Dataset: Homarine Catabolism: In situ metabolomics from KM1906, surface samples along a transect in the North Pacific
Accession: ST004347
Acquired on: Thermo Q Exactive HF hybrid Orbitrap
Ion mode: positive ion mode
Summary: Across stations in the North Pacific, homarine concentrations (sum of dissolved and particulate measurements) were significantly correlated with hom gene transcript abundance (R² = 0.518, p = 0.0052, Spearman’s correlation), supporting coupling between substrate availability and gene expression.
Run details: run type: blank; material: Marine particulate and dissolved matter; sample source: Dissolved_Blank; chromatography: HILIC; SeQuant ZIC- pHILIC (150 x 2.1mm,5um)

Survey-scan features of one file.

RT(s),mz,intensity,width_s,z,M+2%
770,316.955,2.3e4,69,-,-
772,382.877,6.9e4,73,-,-
772,275.928,5.0e4,50,-,-
772,338.870,4.2e4,43,-,-
772,378.862,3.9e4,46,-,-
772,136.950,3.3e4,74,-,-
772,353.906,2.4e4,51,-,-
772,582.839,1.8e4,8,-,-
772,202.933,1.7e4,52,-,-
772,294.877,1.5e4,34,-,-
773,274.910,2.4e4,67,-,-
773,300.977,2.3e4,27,-,-
773,181.011,2.1e4,14,-,-
773,360.852,1.8e4,39,-,-
773,318.896,1.7e4,41,-,-
773,354.939,1.5e4,10,-,-
773,360.324,1.4e4,24,-,-
773,368.098,1.4e4,7,-,-
774,438.829,2.1e4,28,-,-
774,296.918,2.0e4,64,-,-
775,124.041,2.2e4,39,-,-
775,112.095,1.7e4,43,-,-
777,620.781,1.8e4,53,-,-
777,250.892,1.4e4,10,-,-
778,151.097,2.0e4,86,-,-
778,159.065,1.7e4,42,-,-
778,184.920,1.4e4,10,-,-
779,240.918,6.4e4,68,-,-
779,452.881,1.9e4,57,-,-
779,111.081,1.7e4,42,-,-
779,460.855,1.7e4,74,-,-
779,118.089,1.5e4,4,-,-
779,298.909,1.4e4,22,-,-
779,128.082,1.4e4,25,-,-
780,96.958,5.8e4,49,-,-
780,477.869,1.8e4,75,-,-
780,228.105,1.7e4,5,-,-
780,229.199,1.4e4,25,-,-
781,77.039,3.4e4,31,-,-
781,274.894,2.7e4,56,-,-
781,340.348,1.4e4,14,-,-
781,381.298,1.4e4,30,-,-
782,268.893,3.4e4,46,-,-
782,375.887,2.2e4,43,-,-
782,353.936,1.5e4,27,-,-
783,92.071,1.5e4,39,-,-
783,436.342,1.4e4,7,-,-
784,129.957,2.0e4,43,-,-
784,288.290,1.6e4,60,-,-
784,140.126,1.6e4,36,-,-
784,153.128,1.4e4,10,-,-
784,457.880,2.5e4,84,-,-
784,374.854,1.7e4,32,-,-
784,185.154,1.7e4,39,-,-
784,164.921,1.4e4,11,-,-
785,183.102,1.9e4,22,-,-
785,261.143,1.7e4,38,-,-
785,209.154,1.6e4,43,-,-
785,299.943,1.5e4,46,-,-
786,105.070,1.4e4,30,-,-
787,423.904,1.9e4,8,-,-
787,301.885,1.7e4,52,-,-
788,212.033,1.9e4,43,-,-
788,219.936,1.4e4,26,-,-
789,402.884,3.4e4,74,-,-
789,556.843,2.7e4,43,-,-
789,398.913,2.4e4,71,-,-
790,547.916,1.7e4,48,-,-
790,278.995,1.7e4,57,-,-
790,227.273,1.6e4,46,-,-
791,678.826,1.5e4,12,-,-
792,103.087,5.4e4,4,-,-
792,404.859,1.6e4,61,-,-
793,344.892,2.0e4,59,-,-
794,482.837,2.9e4,55,-,-
794,136.062,1.6e4,47,-,-
794,140.107,1.4e4,13,-,-
795,304.900,3.7e4,95,-,-
795,383.877,1.7e4,66,-,-
795,318.028,1.4e4,13,-,-
796,203.956,5.8e4,77,-,-
796,390.964,2.8e4,97,-,-
796,416.373,1.6e4,15,-,-
796,360.181,1.4e4,15,-,-
797,174.113,1.6e4,24,-,-
798,422.870,4.7e4,65,-,-
798,480.862,2.1e4,57,-,-
798,147.080,1.6e4,13,-,-
799,188.128,1.9e4,91,-,-
800,249.185,1.7e4,44,-,-
800,356.280,1.6e4,75,-,-
800,169.086,1.5e4,6,-,-
800,186.944,2.2e4,70,-,-
801,200.983,4.9e4,22,-,-
801,274.932,1.5e4,9,-,-
801,423.904,1.4e4,28,-,-
802,222.964,3.4e4,21,-,-
802,502.881,1.7e4,33,-,-
802,90.056,1.4e4,8,-,-
803,475.894,3.4e4,84,-,-
805,244.947,1.8e4,20,-,-
805,435.951,1.6e4,40,-,-
806,96.958,5.6e4,52,-,-
806,268.947,1.9e4,17,-,-
807,76.076,1.4e4,27,-,-
810,124.040,1.5e4,40,-,-
810,168.123,1.4e4,10,-,-
812,218.009,2.0e4,19,-,-
812,211.170,1.5e4,37,-,-
813,399.891,6.1e4,73,-,-
813,321.914,2.4e4,74,-,-
813,106.972,2.2e4,96,-,-
813,522.872,1.6e4,44,-,-
813,363.002,1.6e4,17,-,-
813,202.144,1.4e4,12,-,-
814,600.850,1.8e4,35,-,-
814,323.910,1.7e4,84,-,-
814,183.102,1.5e4,41,-,-
815,552.871,3.5e4,72,-,-
815,179.064,2.0e4,22,-,-
815,660.816,1.5e4,23,-,-
815,506.853,1.4e4,23,-,-
816,469.939,5.7e4,97,-,-
816,86.097,3.3e4,17,-,-
816,120.081,2.5e4,15,-,-
816,135.067,2.0e4,10,-,-
816,134.097,2.0e4,13,-,-
817,96.056,7.1e4,11,-,-
817,120.056,6.0e4,9,-,-
817,85.051,6.0e4,7,-,-
817,69.045,4.5e4,11,-,-
817,123.056,4.2e4,12,-,-
817,77.039,3.9e4,35,-,-
817,106.066,3.3e4,7,-,-
817,97.051,2.4e4,16,-,-
817,73.040,2.1e4,24,-,-
817,121.051,2.0e4,7,-,-
817,240.069,2.0e4,6,-,-
817,136.062,2.0e4,30,-,-
817,108.045,1.9e4,18,-,-
817,128.057,1.7e4,5,-,-
817,136.076,1.6e4,25,-,-
817,150.091,1.5e4,14,-,-
817,142.086,1.4e4,7,-,-
817,74.061,6.3e4,338,-,-
817,84.056,3.9e4,19,-,-
817,473.897,2.6e4,40,-,-
817,574.854,1.8e4,55,-,-
817,375.116,1.6e4,10,-,-
817,384.358,1.5e4,8,-,-
817,227.270,1.4e4,10,-,-
818,144.081,2.7e4,18,-,-
818,152.128,1.8e4,83,-,-
818,334.090,1.8e4,47,-,-
818,98.061,1.7e4,136,-,-
818,169.086,1.5e4,34,-,-
819,105.070,1.4e4,7,-,-
820,476.891,2.4e4,72,-,-
820,128.107,1.7e4,56,-,-
820,153.077,1.7e4,45,-,-
821,401.887,5.7e4,89,-,-
821,272.143,2.1e4,103,-,-
821,182.027,1.8e4,22,-,-
821,300.977,1.7e4,14,-,-
821,121.076,1.7e4,37,-,-
821,159.065,1.6e4,17,-,-
821,340.348,1.5e4,72,-,-
821,315.301,1.5e4,51,-,-
821,468.942,1.5e4,35,-,-
821,416.862,1.4e4,70,-,-
822,479.864,3.1e4,7,-,-
822,600.850,2.3e4,11,-,-
822,384.403,2.1e4,177,-,-
822,582.839,2.1e4,38,-,-
822,518.901,2.0e4,17,-,-
822,369.135,1.9e4,22,-,-
822,318.028,1.6e4,29,-,-
822,255.116,1.4e4,11,-,-
823,504.862,1.7e4,60,-,-
823,381.880,1.7e4,86,-,-
823,174.113,1.6e4,19,-,-
823,156.077,1.6e4,56,-,-
824,78.956,3.5e4,100,-,-
824,440.906,2.3e4,20,-,-
824,362.929,2.2e4,45,-,-
824,202.180,1.5e4,68,-,-
825,109.076,2.1e4,39,-,-
825,105.070,1.8e4,17,-,-
825,166.065,1.7e4,44,-,-
825,396.395,1.7e4,9,-,-
826,220.925,3.2e4,59,-,-
826,101.035,1.4e4,16,-,-
827,392.960,2.7e4,83,-,-
827,228.105,1.6e4,13,-,-
827,447.347,1.4e4,17,-,-
828,71.050,2.0e4,200,-,-
828,191.128,1.5e4,16,-,-
829,100.051,1.6e4,18,-,-
829,93.070,1.4e4,15,-,-
830,471.941,1.7e4,9,-,-
